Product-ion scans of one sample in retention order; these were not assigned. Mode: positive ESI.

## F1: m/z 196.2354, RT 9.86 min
124.1269  10000, 125.1550  3428, 140.9948  5713, 166.0771  10000

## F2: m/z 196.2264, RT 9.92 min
125.1550  10000, 155.9012  10000

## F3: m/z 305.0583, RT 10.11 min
99.0804  7896, 99.0868  6577, 102.1252  8945, 105.0663  7368, 116.9802  7368,
131.0634  7104, 145.1041  5264, 161.1300  6841, 162.0423  8945, 163.8990  7368,
181.1105  5791, 194.9907  6055, 220.0286  10000, 231.1695  6841

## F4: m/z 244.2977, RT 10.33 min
106.0647  5952, 108.0756  6431, 132.0760  3809, 134.0908  6665, 135.1076  5000,
142.0828  10000, 154.0669  8335, 155.8853  2856, 185.1154  6431

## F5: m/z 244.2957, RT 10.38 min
102.1252  2573, 105.0663  5146, 105.9405  1782, 117.0558  1881, 119.0777  10000,
121.0960  2673, 129.0499  3267, 134.0981  2476, 136.0838  1782, 145.1041  3267,
153.0673  1683, 157.0529  2178, 159.0728  2971, 182.0948  2079

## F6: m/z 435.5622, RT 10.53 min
105.0728  5791, 113.0098  3684, 121.0610  4080, 133.0851  6577, 146.1157  5000,
157.1086  3684, 183.0989  3552, 207.0921  4211, 239.1947  3948, 241.0547  3552,
252.0133  4736, 411.6652  8945, 411.6910  10000, 411.7683  6313

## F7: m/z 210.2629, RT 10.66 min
109.0881  10000, 138.0840  8931, 208.0529  8569

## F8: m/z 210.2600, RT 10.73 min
102.0226  9712, 102.1252  5142, 105.0598  10000, 125.0981  3428, 133.0119  6284,
166.0771  6855

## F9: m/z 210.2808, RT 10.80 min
95.0387  5610, 95.0449  10000, 95.0511  8535, 95.0573  3171, 126.9661  4146,
138.0840  10000, 151.0156  6587, 166.0771  7803, 172.1140  6099

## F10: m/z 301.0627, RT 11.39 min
147.1154  6001, 160.9769  6001, 186.0498  6855, 187.9692  9429, 199.1005  7998,
216.0430  10000, 229.0596  10000, 241.0350  6001, 257.0490  8286, 258.0377  7715,
298.3491  7715

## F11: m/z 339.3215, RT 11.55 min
95.0759  5742, 95.0821  10000, 95.0883  9692, 95.0945  6479, 97.0553  4939,
97.0616  5801, 107.0744  4507, 107.0809  7100, 107.0875  5430, 111.0738  4629,
111.0805  6479, 111.0872  5000, 121.0960  4382, 121.1030  4136

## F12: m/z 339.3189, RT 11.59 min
95.0759  5200, 95.0821  6958, 95.0883  4641, 97.0553  5518, 97.0616  10000,
97.0678  8799, 97.0741  5039, 97.0929  5840, 97.0991  7998, 97.1054  5601,
107.0809  5762, 107.0875  6240, 121.0960  6958, 121.1030  7119

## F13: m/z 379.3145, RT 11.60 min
95.0449  4341, 95.0511  4150, 100.0754  4529, 100.0818  5093, 102.1252  10000,
113.0909  6982, 130.0909  6602, 135.1150  4150, 157.1007  5659, 185.0203  5850,
185.1240  4717, 195.1770  5093, 215.1758  7549, 322.3209  4341

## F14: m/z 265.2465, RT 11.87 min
95.0697  3801, 95.0759  9424, 95.0821  10000, 95.0883  4958, 97.0929  6445,
97.0991  7192, 97.1054  3967, 107.0809  4050, 107.0875  4958, 107.0941  2479,
109.1213  2727, 116.9596  2561, 137.0040  2893, 184.0885  2727

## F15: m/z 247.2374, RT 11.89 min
95.0387  3181, 95.0449  6138, 95.0511  4319, 98.0841  7729, 98.0904  10000,
98.0967  5454, 102.1317  5454, 119.9525  5908, 134.9674  5229, 137.1304  4092,
149.1096  5684, 209.8431  6592

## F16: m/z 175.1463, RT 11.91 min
106.0712  6665, 155.9487  2424, 157.0927  10000, 158.0651  8486

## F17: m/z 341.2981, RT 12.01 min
95.0759  5933, 95.0821  10000, 95.0883  8242, 95.0945  4065, 96.0817  2856,
97.0991  4724, 97.1054  3406, 103.1160  2747, 103.1225  2747, 109.1014  2747,
121.0820  3296, 121.0890  3735, 126.9661  2966, 145.1041  4175

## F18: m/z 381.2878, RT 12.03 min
96.0880  5869, 97.0929  7827, 97.0991  10000, 102.1252  6523, 103.1289  6738,
110.1054  7607, 157.1007  7173, 158.9847  8477, 159.1209  6958, 160.9769  6958,
198.9841  7607, 205.1864  7607, 214.0221  6304, 272.8642  7827

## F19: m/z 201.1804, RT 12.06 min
97.0553  8066, 97.0616  10000, 97.0678  5483, 103.0644  4194, 103.0709  9033,
103.0773  7744, 103.0838  4194

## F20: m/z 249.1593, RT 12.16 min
105.0663  3301, 129.0716  5283, 142.0753  3113, 152.0554  2358, 165.0556  2358,
181.1020  3584, 193.0975  3396, 195.1149  3113, 196.1187  3113, 204.0871  3396,
207.1104  10000, 219.0970  3113, 219.1252  2264, 221.1133  2452

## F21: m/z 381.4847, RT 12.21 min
95.0759  3818, 95.0821  8184, 95.0883  8184, 95.0945  3091, 96.0817  2910,
97.0929  6001, 97.0991  6362, 97.1054  3455, 109.0948  10000, 110.1054  5273,
112.1137  4182, 145.1041  3635, 216.0244  3818, 342.3133  7271

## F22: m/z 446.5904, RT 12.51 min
102.1252  4167, 109.1014  5835, 159.1129  8584, 160.1239  3999, 163.1356  3999,
164.1512  7251, 183.1075  5918, 321.8422  4333, 377.3120  7002, 378.2996  3584,
411.6653  10000, 411.6910  8999, 411.7683  4666, 442.3306  3250

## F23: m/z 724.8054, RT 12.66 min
133.0851  1958, 210.1376  2333, 214.1708  3416, 224.1552  10000, 228.1474  4375,
242.1703  3999, 301.0759  4333, 411.6653  4500, 411.6910  3167, 411.7684  2167,
649.8574  3167, 720.4702  5166, 721.4252  2458, 721.4934  5332

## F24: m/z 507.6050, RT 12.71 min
101.0690  3477, 109.0948  4890, 109.1014  4890, 118.1232  5544, 118.1301  4673,
171.0907  3477, 181.0336  3694, 195.0883  4346, 195.0972  3804, 229.1558  3477,
229.1654  3694, 411.6653  10000, 411.6910  9561, 411.7684  4780

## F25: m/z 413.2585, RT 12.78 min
95.0449  2935, 95.0511  3152, 105.0663  3262, 107.0809  2935, 158.9767  3586,
191.0993  2610, 228.9924  2717, 252.9821  3586, 270.9895  3044, 410.4806  3044,
411.3432  3804, 411.6653  7827, 411.6910  10000, 411.7426  2174

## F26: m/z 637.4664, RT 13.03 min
102.1188  2222, 109.1014  2117, 113.1111  2380, 125.0982  2117, 147.1154  2593,
181.1533  2646, 185.1499  1958, 261.2100  2646, 288.0510  3123, 411.6653  3599,
411.6910  5928, 411.7426  2117, 411.7684  2539, 637.4667  10000

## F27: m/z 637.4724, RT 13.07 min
95.0821  4239, 95.0883  6304, 95.0945  6522, 95.1007  5979, 95.1069  4566,
105.0663  4782, 105.0729  5109, 133.1071  3915, 340.2718  5000, 340.2835  4566,
411.6653  10000, 411.6910  10000, 411.7684  8696, 637.4667  8478

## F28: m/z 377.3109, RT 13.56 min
102.1317  1573, 103.1225  1573, 107.9634  1675, 121.0960  4924, 153.1302  1776,
157.1007  10000, 159.1129  2183, 159.1610  1218, 171.1156  1270, 197.1250  3350,
201.1220  1929, 252.1948  2133

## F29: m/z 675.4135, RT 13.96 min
119.0846  3972, 135.0781  1295, 167.0936  1161, 228.1570  1250, 298.2504  1205,
311.2885  1384, 411.6653  2322, 411.6911  3394, 411.7684  2322, 509.2993  1250,
649.8898  2322, 649.9545  1250, 673.4957  3884, 675.4090  10000

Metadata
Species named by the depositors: Fungi
Mass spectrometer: micrOTOF
Preparation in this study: Crude extracts of fungal pure cultures analysed by UPLC-HR-ESI-MS/MS on a micrOTOF instrument.
Run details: method: UPLC-HR-ESI-MS/MS micrOTOF; setting: root endosphere of plants, Europe; material: crude extract of pure culture
Study: Metabolomics-based chemotaxonomy of root endophytic fungi - UPLC-HR-ESI-MS/MS dataset
Keywords: Endophytes, Fungi
